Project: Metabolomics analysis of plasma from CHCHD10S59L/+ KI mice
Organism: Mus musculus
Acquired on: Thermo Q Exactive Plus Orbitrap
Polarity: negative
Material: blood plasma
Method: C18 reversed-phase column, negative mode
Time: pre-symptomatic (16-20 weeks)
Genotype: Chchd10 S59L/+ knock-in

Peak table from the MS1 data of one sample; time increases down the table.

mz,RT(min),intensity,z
485.974,0.83,2.1e5,-
139.000,0.83,2.1e5,-
553.962,0.83,2.0e5,-
103.919,0.83,1.9e5,-
370.089,0.83,9.5e5,-
128.034,0.83,7.3e5,-
438.076,0.83,5.4e5,-
73.028,0.83,5.3e5,-
390.902,0.83,5.2e5,-
96.959,0.83,4.1e5,-
214.023,0.83,3.1e5,-
490.838,0.83,2.9e5,-
441.937,0.83,2.6e5,-
522.039,0.83,2.3e5,-
558.825,0.83,1.9e5,-
425.963,0.83,1.9e5,-
300.119,0.83,1.8e5,-
284.099,0.84,1.0e6,-
154.061,0.84,9.6e5,-
115.039,0.84,4.4e5,-
255.073,0.84,4.1e5,-
354.862,0.84,3.6e5,-
480.019,0.84,2.2e5,-
381.111,0.84,2.1e5,-
112.051,0.84,1.9e5,-
111.008,0.84,1.7e5,-
300.014,0.84,1.5e5,-
338.888,0.84,1.0e6,-
261.023,0.84,6.8e5,-
406.876,0.84,5.9e5,-
186.938,0.84,5.0e5,-
248.919,0.84,4.7e5,-
277.973,0.84,4.1e5,-
373.949,0.84,4.1e5,-
184.915,0.84,2.8e5,-
221.030,0.84,2.4e5,-
321.936,0.84,2.3e5,-
361.025,0.84,2.1e5,-
389.923,0.84,1.9e5,-
375.103,0.84,1.9e5,-
239.077,0.84,1.7e5,-
128.034,0.85,1.0e6,-
99.008,0.85,9.7e5,-
289.988,0.85,9.1e5,-
83.013,0.85,6.8e5,-
305.962,0.85,6.2e5,-
267.084,0.85,4.6e5,-
263.039,0.85,3.8e5,-
318.009,0.85,3.6e5,-
112.015,0.85,3.3e5,-
209.066,0.85,3.0e5,-
311.954,0.85,2.8e5,-
175.024,0.85,2.8e5,-
386.063,0.85,2.4e5,-
379.915,0.85,2.0e5,-
382.093,0.85,1.9e5,-
502.001,0.85,1.6e5,-
58.005,0.85,7.8e5,-
250.021,0.85,7.7e5,-
357.975,0.85,4.5e5,-
331.014,0.85,4.4e5,-
147.029,0.85,4.3e5,-
363.941,0.85,4.0e5,-
285.082,0.85,3.8e5,-
265.021,0.85,3.7e5,-
293.012,0.85,3.4e5,-
740.216,0.85,2.3e5,-
402.063,0.85,2.2e5,-
268.104,0.85,2.0e5,-
227.077,0.85,2.0e5,-
300.933,0.85,1.8e5,-
159.077,0.85,1.0e6,-
127.050,0.85,9.8e5,-
200.017,0.85,9.6e5,-
365.006,0.85,9.3e5,-
295.953,0.85,8.1e5,-
214.048,0.85,8.1e5,-
189.087,0.85,7.9e5,-
354.152,0.85,7.5e5,-
72.016,0.85,7.3e5,-
114.030,0.85,6.4e5,-
68.994,0.85,6.3e5,-
341.959,0.85,5.3e5,-
79.956,0.85,5.2e5,-
389.134,0.85,4.4e5,-
125.006,0.85,4.3e5,-
344.983,0.85,4.1e5,-
250.094,0.85,4.0e5,-
238.910,0.85,3.7e5,-
387.115,0.85,3.5e5,-
357.933,0.85,3.2e5,-
346.988,0.85,3.1e5,-
169.985,0.85,3.1e5,-
323.979,0.85,3.1e5,-
125.003,0.85,2.2e5,-
531.991,0.85,2.1e5,-
454.036,0.85,1.9e5,-
74.023,0.85,1.8e5,-
300.890,0.86,8.7e5,-
289.946,0.86,7.3e5,-
